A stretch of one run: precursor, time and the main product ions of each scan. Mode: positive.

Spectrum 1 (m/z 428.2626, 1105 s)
400.2810 100
401.2834 27
402.3018 6
382.2725 6
354.2914 4
237.1247 4
383.2677 4

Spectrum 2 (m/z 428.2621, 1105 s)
400.2819 100
401.2855 24
382.2687 8
360.7146 5
402.2952 5
155.1023 4
125.8738 4
372.2741 4
336.2572 4
383.2697 4
143.0925 3

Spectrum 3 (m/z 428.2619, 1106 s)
400.2835 100
401.2967 31
382.2726 11
95.0856 7
109.0967 4
412.2823 4

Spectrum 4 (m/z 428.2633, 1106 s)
400.2803 100
401.2906 28
382.2747 8
254.1901 5
149.1457 5
336.2683 5
241.1588 5
135.0960 4

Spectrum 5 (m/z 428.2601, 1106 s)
400.2847 100
401.2974 21
382.2778 12
296.2320 4
383.3734 4
411.1960 4
254.2435 4
398.3373 4
336.2516 4

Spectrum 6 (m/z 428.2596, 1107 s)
400.2789 100
401.2951 29
382.2816 9
136.1039 9
402.2872 7

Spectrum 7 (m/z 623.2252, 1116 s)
605.2382 100
606.2653 46
545.2172 37
607.2310 21
546.2149 19
573.2029 14
615.8247 12

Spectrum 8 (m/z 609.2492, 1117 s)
593.2574 100
165.1619 85
317.1821 82

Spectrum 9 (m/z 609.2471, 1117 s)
149.1269 100
178.0821 75
227.1827 67

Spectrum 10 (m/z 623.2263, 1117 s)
605.2350 100
606.2263 25
545.2397 15
595.2609 13
573.2582 12
517.1829 9
499.1985 9
555.2252 9
574.2184 8
563.2299 8

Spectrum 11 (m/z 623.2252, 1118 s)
605.2366 100
606.2309 25
546.2250 12
607.2375 10
545.2198 9
607.3055 8
545.3179 6
301.1216 6
352.2057 6
529.2188 6
67.0506 6
605.4088 5
343.1308 5

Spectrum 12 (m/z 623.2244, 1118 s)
605.2346 100
606.2352 40
606.3385 13
545.2469 11
546.2354 10
181.0845 8
607.3034 7
575.3143 7
567.4860 7
573.2064 7
563.1769 6
199.1085 6
95.0831 6
423.3073 6

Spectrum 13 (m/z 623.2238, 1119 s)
605.2307 100
606.2382 49
545.2087 26
573.2104 18
574.2161 12
546.2058 9
607.2305 9
275.0825 9
546.2914 7
596.2544 7
139.1482 7
315.0824 7
428.4402 7

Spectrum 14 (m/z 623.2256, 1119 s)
605.2386 100
606.2306 30
545.2212 30
606.3342 14
573.2206 12
607.2312 11
546.2204 8
343.2474 6
529.2042 6

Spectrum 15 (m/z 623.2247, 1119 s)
605.2379 100
606.2435 39
545.2161 19
605.4262 12
607.2299 10
546.2276 9
536.8877 8
573.2321 7
398.1529 6
490.2840 6
591.2213 6
618.9995 6
553.3915 6

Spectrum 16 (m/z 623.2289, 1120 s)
605.2255 100
606.2374 53
607.2434 31
545.2291 26
573.1949 14
546.2180 12
605.3992 12
574.1932 9
546.4385 9
606.3749 8
490.2831 8
556.2198 8
273.1830 8
462.2844 8

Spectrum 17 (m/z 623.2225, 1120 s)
605.2281 100
606.2379 46
607.2327 19
545.2580 17
614.8844 10
221.1924 7

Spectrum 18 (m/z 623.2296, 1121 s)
605.2387 100
606.2480 57
545.2228 23
573.2061 18
607.2708 12
545.2938 12
529.0605 10
608.2585 10
563.2263 10
438.7716 9
574.1772 9
529.1863 9
569.3135 8

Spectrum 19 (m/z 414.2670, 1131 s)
167.1070 100
85.0274 14
139.1104 11
168.1103 11
81.0705 4
149.0996 4
95.0845 3

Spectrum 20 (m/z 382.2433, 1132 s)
167.1043 100
85.0284 19
139.1066 12
168.1149 12
81.0689 11
131.0848 6
121.0974 5
223.1526 5

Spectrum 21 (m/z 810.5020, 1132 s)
167.1066 100
365.2324 81
366.2331 26
382.2571 21
168.1068 11
414.2948 11
383.2676 10
350.2224 5
367.2385 4

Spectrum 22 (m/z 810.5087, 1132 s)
365.2293 100
167.1070 94
366.2328 27
414.2850 14
382.2603 10
415.2703 5
197.1212 4
382.3268 4
367.2277 4
168.1070 4
167.1874 3

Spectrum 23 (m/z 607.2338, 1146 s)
549.2308 100

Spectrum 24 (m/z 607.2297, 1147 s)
547.2133 100
371.2145 65
272.1082 58

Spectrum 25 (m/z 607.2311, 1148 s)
547.2264 100
548.2449 69
272.1059 60
314.2855 46

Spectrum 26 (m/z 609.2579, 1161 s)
607.2530 100
192.1409 82
272.1043 56
607.3475 48

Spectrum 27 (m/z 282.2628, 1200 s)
69.0687 100
83.0857 87
97.1004 71
81.0684 39
95.0848 38
100.0770 38
71.0841 32
121.1010 29
111.0797 28
114.0914 27
107.0842 26
67.0544 26
135.1139 20
85.0998 19
109.0994 18
111.1185 18
86.0608 18
79.0503 16
93.0730 15
97.0648 14
72.0843 12
123.1185 12

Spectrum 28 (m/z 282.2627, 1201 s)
83.0852 100
97.1008 82
69.0706 78
100.0758 42
95.0857 32
97.0664 31
81.0695 29
114.0934 26
86.0607 26
71.0845 25
111.1160 22
93.0705 21
121.1034 21
111.0820 20
135.1148 20
128.1055 16
109.1006 16
125.0966 15
107.0871 15
72.0836 15
149.1319 14
84.0863 13

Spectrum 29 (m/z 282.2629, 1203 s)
69.0699 100
83.0853 97
97.1008 67
95.0858 41
81.0689 35
100.0772 35
71.0857 31
111.0796 26
97.0646 25
109.1017 25
114.0919 24
111.1162 24
85.1009 24
93.0698 23
121.1016 23
107.0858 22
86.0601 18
67.0538 17
125.0952 14
135.1208 13
128.1080 12
149.1337 10

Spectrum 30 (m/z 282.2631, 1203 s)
83.0848 100
69.0700 88
97.1009 65
95.0854 32
81.0693 31
97.0633 29
86.0592 28
71.0844 26
135.1167 26
93.0708 25
100.0766 24
121.1022 21
125.0949 20
111.1176 20
109.1021 19
85.0996 18
111.0805 18
114.0910 17
107.0856 17
79.0541 13
67.0535 12
83.0509 11

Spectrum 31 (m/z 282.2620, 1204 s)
69.0699 100
83.0861 97
97.1017 69
97.0643 40
81.0696 40
95.0878 35
107.0869 31
100.0761 30
71.0855 29
111.1169 29
93.0703 29
86.0608 28
109.1026 27
121.1008 26
111.0807 23
114.0955 22
135.1179 21
139.1112 18
79.0559 16
85.1022 15
67.0546 14
125.0994 13

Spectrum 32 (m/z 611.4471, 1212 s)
609.2680 100
592.2637 22
335.2546 20
147.1175 11
259.2074 9
93.0710 9
133.1027 9
172.1159 8
578.2824 8
329.2434 8
593.2540 8

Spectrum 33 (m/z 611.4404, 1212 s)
609.2628 100
335.2509 15
592.2597 11
67.0525 8
259.2060 7
591.2438 7
262.2260 7
593.4316 7
532.2480 6
133.1179 6
217.1985 6
183.1347 6
188.1522 6
207.1382 6
132.1042 5
519.5181 5
91.0643 5

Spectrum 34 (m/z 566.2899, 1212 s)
538.3093 100
539.3082 56
372.2165 23
220.1368 20
520.3036 14
166.1231 12
522.3753 12
253.1914 10
187.1422 10
539.3827 10
220.0883 9
540.2879 9

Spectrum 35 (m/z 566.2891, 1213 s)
538.3234 100
539.3203 45
539.3971 20
220.1393 16
372.2127 15
121.1119 14
166.1201 13
373.2709 13
283.3149 11
167.1629 10
167.1281 9

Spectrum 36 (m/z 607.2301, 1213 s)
591.2441 100
136.0785 70
592.3410 70
559.2635 68
328.1485 54

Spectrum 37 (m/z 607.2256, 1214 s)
547.2199 100
219.6929 85
521.2799 85

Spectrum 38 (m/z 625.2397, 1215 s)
538.2569 100
565.2424 70
539.2446 56
566.2447 53
335.2927 36
149.1277 36
610.3681 34
566.3654 34

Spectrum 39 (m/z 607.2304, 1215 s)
547.2286 100
169.0657 51
520.7421 51
550.3041 51
235.1904 48
591.2620 48

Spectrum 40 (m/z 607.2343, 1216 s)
547.2423 100
591.2520 79
548.2333 71
605.3137 59

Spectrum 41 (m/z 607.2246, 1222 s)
599.8995 100
167.1039 95
358.3203 95
548.2350 93
370.3397 86
591.2609 85
255.1811 83

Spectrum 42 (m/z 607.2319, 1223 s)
547.2269 100
427.2435 67
445.7657 60
548.2233 53
199.1464 52

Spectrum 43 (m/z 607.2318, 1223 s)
487.1945 100
167.1067 89
257.2086 84

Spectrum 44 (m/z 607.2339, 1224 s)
547.2340 100
135.0802 69
77.0357 57
175.1446 55

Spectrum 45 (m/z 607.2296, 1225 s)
547.2225 100
547.2971 29
444.2276 26

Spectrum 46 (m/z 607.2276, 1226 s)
547.3003 100
313.2943 57
605.6053 54
547.4164 50

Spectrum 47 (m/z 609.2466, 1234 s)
591.2587 100
607.2660 60
592.2661 43
547.2336 38
333.2305 34
174.1674 33
444.2370 32
461.1931 31
259.1883 30
149.0802 29
532.2432 28

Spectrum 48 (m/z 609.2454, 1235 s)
591.2727 100
592.2735 32
607.2491 21
67.0488 21
548.2985 16

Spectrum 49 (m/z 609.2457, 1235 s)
591.2672 100
592.2625 49
272.0979 15
531.2350 13
593.2617 12
551.3790 12
213.1651 11
559.2296 11
431.2187 11

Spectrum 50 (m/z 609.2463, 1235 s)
591.2560 100
592.2606 48
559.2434 14
531.2444 12
593.2735 10
607.2185 10
499.3653 9
462.2268 9
335.2494 7
279.1951 7
272.1028 7
551.2510 7

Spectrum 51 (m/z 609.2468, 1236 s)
591.2547 100
592.2703 36
531.2457 16
550.2346 13
593.2548 10
560.2318 8
559.2211 8
532.2458 7
607.2675 6
577.2365 5

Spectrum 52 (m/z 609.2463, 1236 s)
591.2541 100
592.2602 42
531.2338 10
559.2349 9
531.2860 9
593.2699 8
532.2401 7
577.2354 6
577.3069 5
559.3193 5

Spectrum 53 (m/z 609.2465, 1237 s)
591.2586 100
592.2579 39
559.2319 10
531.2364 8
593.2603 8
550.2629 6

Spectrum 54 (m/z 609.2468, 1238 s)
591.2556 100
592.2601 33
531.2370 12
559.2273 8
593.2635 6

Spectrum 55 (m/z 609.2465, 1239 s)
591.2574 100
592.2587 31
531.2319 12
559.2338 9
593.2689 5
550.2570 5

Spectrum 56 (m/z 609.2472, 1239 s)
591.2562 100
592.2623 37
531.2344 11
559.2319 8
593.2565 6

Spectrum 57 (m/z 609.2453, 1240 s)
591.2576 100
592.2598 37
531.2378 13
559.2360 10
593.2620 6

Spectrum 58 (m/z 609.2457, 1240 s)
591.2581 100
592.2621 37
531.2418 12
559.2293 9
532.2634 5
593.2623 5

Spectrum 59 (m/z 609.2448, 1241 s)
591.2581 100
592.2602 39
531.2374 12
559.2303 8
593.2628 7
577.2389 5

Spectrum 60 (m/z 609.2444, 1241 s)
591.2585 100
592.2626 35
531.2363 16
559.2319 8
593.2599 6

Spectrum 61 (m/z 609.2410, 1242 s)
591.2579 100
592.2604 33
531.2364 16
559.2310 11
593.2601 7
550.2563 5

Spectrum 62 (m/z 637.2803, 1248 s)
581.2356 100
582.2380 61
525.1727 16
583.2496 14
393.0843 9

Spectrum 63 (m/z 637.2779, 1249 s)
581.2410 100
582.2374 32
525.2070 9
393.0819 8
583.2312 7
590.4150 6
315.9013 5

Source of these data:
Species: Eremophila arachnoides
Instrument: micrOTOF-Q II
Run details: material: leaf extract; setting: eremean; phylogenetic clade: h3
Study: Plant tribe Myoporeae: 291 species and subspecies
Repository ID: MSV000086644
